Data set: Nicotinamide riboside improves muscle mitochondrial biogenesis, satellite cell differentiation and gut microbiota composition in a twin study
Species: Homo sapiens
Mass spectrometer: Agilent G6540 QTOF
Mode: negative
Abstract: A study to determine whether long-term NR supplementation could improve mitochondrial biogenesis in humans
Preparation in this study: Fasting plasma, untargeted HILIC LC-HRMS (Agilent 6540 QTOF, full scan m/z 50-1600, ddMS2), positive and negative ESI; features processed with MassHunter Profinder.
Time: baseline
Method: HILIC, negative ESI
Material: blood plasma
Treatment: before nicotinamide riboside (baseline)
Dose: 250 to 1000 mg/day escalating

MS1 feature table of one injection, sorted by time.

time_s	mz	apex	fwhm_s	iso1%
152	734.993	1.2e3	4	-
152	472.997	2.1e3	7	-
152	388.992	2.0e3	29	-
152	560.993	1.6e3	20	-
152	668.996	1.5e3	31	-
152	702.996	1.5e3	39	-
152	746.999	1.5e3	34	-
152	119.036	1.4e3	55	-
152	786.999	1.4e3	15	-
152	780.999	1.4e3	32	-
152	919.003	1.2e3	43	-
153	556.993	2.1e3	50	-
153	226.994	2.1e3	20	-
153	520.993	2.0e3	94	-
153	570.995	1.9e3	28	-
153	586.996	1.8e3	24	-
153	682.999	1.8e3	17	-
153	414.995	1.7e3	61	-
153	652.996	1.7e3	61	-
153	191.019	1.6e3	13	-
153	284.992	1.3e3	9	-
153	252.986	1.3e3	16	-
154	394.988	1.9e3	26	-
154	344.988	1.8e3	8	-
154	250.995	1.6e3	61	-
154	801.004	1.4e3	21	-
154	766.996	1.4e3	33	-
154	236.981	1.4e3	35	-
154	190.995	1.3e3	14	-
155	526.993	1.8e3	12	-
155	592.993	1.4e3	5	-
155	577.000	1.3e3	4	-
155	290.989	1.3e3	7	-
155	744.993	1.2e3	8	-
155	468.988	2.0e3	6	-
155	610.996	1.6e3	49	-
155	724.999	1.5e3	62	-
155	775.003	1.4e3	23	-
155	817.000	1.3e3	63	-
156	418.993	1.9e3	4	-
156	654.994	1.6e3	29	-
156	743.000	1.5e3	61	-
156	240.990	1.4e3	10	-
156	404.991	1.6e3	5	-
156	701.000	1.4e3	15	-
156	709.003	1.4e3	13	-
156	298.993	1.3e3	6	-
157	576.992	1.6e3	11	-
157	638.999	1.4e3	5	-
157	476.994	1.4e3	4	-
157	330.983	1.2e3	5	-
158	502.993	2.0e3	94	-
158	334.991	1.7e3	8	-
158	885.003	1.3e3	21	-
158	844.997	1.2e3	34	-
158	484.994	2.0e3	31	-
158	274.993	1.8e3	6	-
159	398.996	1.8e3	34	-
159	612.996	1.6e3	23	-
159	366.994	1.4e3	3	-
159	720.998	1.7e3	33	-
159	757.001	1.6e3	34	-
159	602.997	1.6e3	7	-
159	486.992	1.6e3	7	-
160	388.989	1.7e3	4	-
160	476.988	1.7e3	6	-
160	378.997	1.5e3	4	-
160	608.992	1.4e3	6	-
161	404.996	1.7e3	4	-
161	627.000	1.5e3	10	-
161	132.868	1.3e3	59	-
161	436.990	1.9e3	10	-
161	456.988	1.7e3	6	-
161	404.991	1.4e3	4	-
161	328.992	1.4e3	29	-
161	732.993	1.4e3	7	-
161	330.990	1.3e3	12	-
162	446.993	1.7e3	64	-
162	825.000	1.5e3	42	-
162	883.004	1.2e3	53	-
162	1044.991	1.2e3	16	-
163	384.989	1.7e3	7	-
163	332.993	1.4e3	7	-
163	840.999	1.3e3	28	-
163	224.997	1.2e3	16	-
163	601.000	1.9e3	4	-
163	230.988	1.4e3	13	-
163	811.000	1.4e3	68	-
164	484.995	1.7e3	7	-
164	733.004	1.5e3	13	-
164	638.996	1.5e3	12	-
164	689.003	1.4e3	13	-
164	763.004	1.4e3	7	-
164	799.005	1.2e3	12	-
164	504.996	2.1e3	37	-
164	682.994	1.5e3	22	-
164	894.999	1.3e3	26	-
164	284.996	1.3e3	7	-
164	360.988	1.3e3	6	-
164	234.984	1.1e3	8	-
165	418.991	2.1e3	32	-
165	384.994	1.8e3	10	-
166	776.999	1.7e3	37	-
166	286.986	1.4e3	9	-
166	933.001	1.2e3	13	-
166	853.003	1.3e3	48	-
166	950.999	1.2e3	31	-
167	290.988	1.4e3	8	-
167	278.996	1.2e3	4	-
167	180.989	1.6e3	12	-
167	1035.000	1.2e3	50	-
168	404.994	1.7e3	10	-
168	669.003	1.4e3	4	-
168	933.003	1.2e3	21	-
168	723.004	1.2e3	7	-
169	746.999	1.6e3	33	-
169	608.997	1.6e3	12	-
169	496.996	1.6e3	23	-
169	866.998	1.3e3	29	-
169	965.004	1.2e3	53	-
169	346.993	1.9e3	23	-
169	226.991	1.8e3	31	-
169	432.996	1.7e3	12	-
169	676.998	1.5e3	23	-
169	208.985	1.4e3	35	-
169	821.002	1.3e3	61	-
169	180.974	1.3e3	9	-
169	593.001	1.2e3	4	-
170	772.997	1.4e3	10	-
170	801.000	1.4e3	24	-
170	707.002	1.4e3	6	-
170	398.989	1.3e3	4	-
170	780.995	1.2e3	10	-
170	478.992	1.9e3	31	-
170	247.001	1.3e3	5	-
170	476.995	1.3e3	9	-
171	468.992	2.1e3	50	-
171	342.989	1.8e3	21	-
171	893.001	1.5e3	32	-
171	798.999	1.2e3	24	-
171	116.035	1.2e3	3	-
171	945.001	1.2e3	23	-
172	516.994	1.9e3	68	-
172	620.997	1.7e3	24	-
172	352.991	1.5e3	7	-
172	859.000	1.4e3	45	-
172	230.985	1.4e3	5	-
172	863.002	1.3e3	32	-
172	356.991	2.1e3	7	-
172	827.001	1.3e3	32	-
173	312.990	1.8e3	51	-
173	674.998	1.7e3	48	-
173	666.996	1.6e3	29	-
173	526.992	1.6e3	29	-
173	627.001	1.3e3	2	-
174	366.989	1.8e3	11	-
174	348.993	1.8e3	17	-
174	384.990	1.7e3	8	-
174	650.994	1.6e3	15	-
174	398.996	1.6e3	17	-
174	786.999	1.3e3	10	-
174	494.989	1.8e3	7	-
174	286.993	1.4e3	7	-
175	298.995	1.7e3	17	-
175	448.997	1.6e3	4	-
175	700.998	1.6e3	32	-
175	851.002	1.3e3	19	-
175	396.993	2.1e3	34	-
175	873.001	1.2e3	64	-
176	550.994	1.7e3	24	-
176	484.997	1.7e3	5	-
176	332.994	1.6e3	7	-
176	688.996	1.5e3	43	-
176	230.989	1.4e3	19	-
176	732.996	1.4e3	15	-
176	809.000	1.3e3	39	-
176	843.000	1.2e3	18	-
177	524.987	2.1e3	11	-
177	306.995	1.9e3	26	-
177	586.996	1.8e3	15	-
177	762.996	1.4e3	21	-
177	823.001	1.2e3	29	-
177	925.003	1.2e3	32	-
177	506.990	1.8e3	20	-
177	628.997	1.7e3	45	-
177	698.996	1.5e3	34	-
177	795.001	1.4e3	18	-
177	775.002	1.3e3	22	-
178	672.998	1.6e3	23	-
178	610.991	1.6e3	7	-
178	548.993	1.6e3	5	-
178	280.988	1.5e3	14	-
178	748.998	1.5e3	48	-
178	864.994	1.3e3	3	-
178	540.994	2.1e3	32	-
178	320.998	1.8e3	14	-
178	664.993	1.6e3	4	-
178	562.998	1.6e3	14	-
178	669.001	1.5e3	13	-
179	362.991	1.7e3	12	-
179	540.988	1.6e3	10	-
179	394.985	1.5e3	7	-
179	484.990	1.5e3	6	-
179	793.000	1.3e3	28	-
179	1001.009	1.2e3	13	-
180	562.993	1.7e3	31	-
180	380.992	1.7e3	33	-
180	660.997	1.6e3	14	-
180	901.003	1.3e3	32	-
180	770.994	1.2e3	7	-
180	248.962	2.0e3	23	-
180	420.995	2.0e3	26	-
180	332.997	1.9e3	19	-
180	602.993	1.8e3	33	-
180	242.989	1.5e3	24	-
180	839.001	1.4e3	26	-
180	266.994	1.2e3	4	-
181	364.990	1.9e3	29	-
181	580.998	1.7e3	21	-
181	180.983	1.4e3	6	-
181	428.994	1.4e3	17	-
181	937.006	1.3e3	19	-
181	422.992	1.7e3	11	-
181	384.994	1.7e3	16	-
181	767.000	1.6e3	11	-
181	298.990	1.4e3	8	-
181	410.992	1.4e3	10	-
181	442.992	1.4e3	15	-
181	885.007	1.2e3	12	-
181	180.989	1.2e3	10	-
182	436.992	2.1e3	18	-
182	548.998	1.7e3	4	-
182	494.992	1.5e3	8	-
182	668.993	1.4e3	18	-
182	657.003	1.4e3	17	-
182	956.998	1.3e3	8	-
182	278.991	1.3e3	16	-
182	288.998	1.2e3	4	-
182	865.006	1.2e3	6	-
183	446.990	1.8e3	10	-
183	316.989	1.7e3	37	-
183	284.993	1.6e3	6	-
183	742.999	1.3e3	10	-
183	404.996	1.8e3	11	-
183	710.999	1.6e3	62	-
183	258.999	1.6e3	22	-
183	706.997	1.3e3	23	-
184	568.995	1.9e3	72	-
184	418.987	1.8e3	6	-
184	683.000	1.6e3	10	-
184	238.995	1.4e3	11	-
184	524.996	1.4e3	7	-
184	608.992	1.3e3	15	-
184	939.002	1.2e3	13	-
184	94.995	1.2e3	16	-
185	480.995	1.8e3	17	-
185	226.995	1.6e3	7	-
185	727.004	1.5e3	11	-
185	732.996	1.4e3	8	-
185	290.995	1.3e3	7	-
185	909.007	1.2e3	9	-
185	382.993	1.7e3	23	-
185	654.998	1.7e3	9	-
185	532.999	1.6e3	13	-
185	484.997	1.6e3	7	-
185	847.000	1.3e3	23	-
185	254.990	1.3e3	12	-
185	702.993	1.3e3	11	-
185	830.997	1.2e3	10	-
185	286.977	1.2e3	7	-
186	468.994	1.8e3	6	-
186	334.988	1.7e3	4	-
186	352.988	1.6e3	16	-
186	776.998	1.4e3	17	-
186	474.995	1.4e3	9	-
186	571.000	1.4e3	5	-
186	867.003	1.2e3	16	-
186	508.991	2.0e3	30	-
186	370.995	1.7e3	23	-
186	649.003	1.6e3	10	-
186	412.996	1.6e3	10	-
186	676.991	1.6e3	10	-
186	556.996	1.6e3	16	-
186	613.000	1.6e3	6	-
186	651.000	1.5e3	13	-
186	274.988	1.3e3	5	-
186	328.989	1.2e3	4	-
186	298.994	1.2e3	9	-
187	240.991	1.6e3	6	-
187	352.992	1.6e3	7	-
187	412.989	1.6e3	18	-
187	640.995	1.5e3	24	-
187	394.990	1.5e3	8	-
187	348.993	1.3e3	11	-
187	330.988	1.2e3	4	-
187	290.988	1.2e3	6	-
188	256.987	1.9e3	29	-
188	388.991	1.8e3	8	-
188	282.996	1.3e3	5	-
188	766.989	1.2e3	6	-
189	322.995	1.2e3	2	-
190	398.992	1.3e3	12	-
190	804.648	1.2e3	4	-
191	1474.340	1.6e3	4	78
191	1304.415	1.3e3	4	75
191	298.881	2.0e3	6	-
191	1136.495	2.0e3	4	84
191	1220.455	1.7e3	5	71
191	1390.375	1.7e3	4	60
191	1306.418	1.6e3	4	49
191	888.608	1.5e3	4	-
191	1095.515	1.3e3	2	80
192	1558.299	1.5e3	4	-
192	1179.477	1.3e3	3	-
192	466.803	1.8e3	6	-
196	382.993	1.6e3	7	-
196	504.996	1.5e3	5	-
196	452.996	1.4e3	9	-
196	518.995	1.3e3	7	-
196	681.003	1.3e3	9	-
196	506.996	2.0e3	3	-
196	334.990	2.0e3	5	-
196	276.991	2.0e3	4	-
196	189.039	1.8e3	4	-
196	366.997	1.6e3	5	-
196	688.988	1.4e3	5	-
196	1000.082	1.4e3	4	-
196	466.992	1.4e3	5	-
196	566.993	1.4e3	3	-
196	426.985	1.3e3	4	-
196	394.985	1.3e3	7	-
196	492.995	1.2e3	7	-
197	780.287	1.9e3	2	-
197	704.356	1.6e3	4	-
197	494.993	1.6e3	5	-
197	510.997	1.2e3	5	-
197	702.992	1.2e3	5	-
197	260.762	1.8e3	15	-
197	554.494	1.5e3	14	-
197	438.997	1.3e3	6	-
201	182.835	1.5e3	13	-
202	402.991	1.9e3	46	-
202	482.559	1.8e3	13	-
202	184.832	1.8e3	10	-
202	87.972	1.8e3	8	-
202	354.988	1.7e3	11	-
202	484.556	1.7e3	12	-
202	89.970	1.7e3	7	-
202	72.943	1.6e3	9	-
202	708.352	1.5e3	13	-
202	464.995	2.1e3	34	-
202	288.993	2.0e3	11	-
202	468.989	2.0e3	6	-
202	486.994	1.9e3	65	-
202	576.995	1.8e3	36	-
202	256.767	1.8e3	13	-
202	642.997	1.8e3	17	-
202	706.354	1.8e3	10	-
202	164.837	1.7e3	18	-
202	208.935	1.7e3	7	-
202	542.993	1.7e3	10	-
202	210.931	1.6e3	4	-
202	240.992	1.5e3	13	-
202	408.626	1.5e3	14	-
202	282.999	1.4e3	5	-
202	190.993	1.3e3	5	-
202	628.426	1.2e3	10	-
202	142.974	1.2e3	7	-
203	362.992	2.1e3	29	-
203	604.995	2.0e3	35	-
203	554.995	2.0e3	21	-
203	610.996	2.0e3	79	-
203	508.992	1.9e3	12	-
203	558.488	1.9e3	13	86
203	632.421	1.9e3	13	-
203	544.996	1.8e3	30	-
203	306.998	1.8e3	6	-
203	192.991	1.7e3	24	-
203	242.989	1.7e3	10	-
203	526.991	1.7e3	17	-
203	761.006	1.6e3	6	-
203	560.487	1.6e3	10	-
203	676.999	1.6e3	28	-
203	741.002	1.6e3	14	-
203	730.998	1.5e3	28	-
203	282.984	1.5e3	5	-
203	274.994	1.4e3	10	-
203	330.991	1.4e3	10	-
203	893.001	1.3e3	25	-
203	223.000	1.3e3	5	-
203	1015.004	1.2e3	34	-
203	953.001	1.2e3	13	-
203	192.029	1.2e3	9	-
203	894.999	1.2e3	34	-
203	430.994	2.1e3	41	-
203	398.995	2.1e3	53	-
203	548.996	2.0e3	77	-
203	546.994	2.0e3	22	-
203	574.996	1.9e3	4	-
203	348.994	1.9e3	46	-
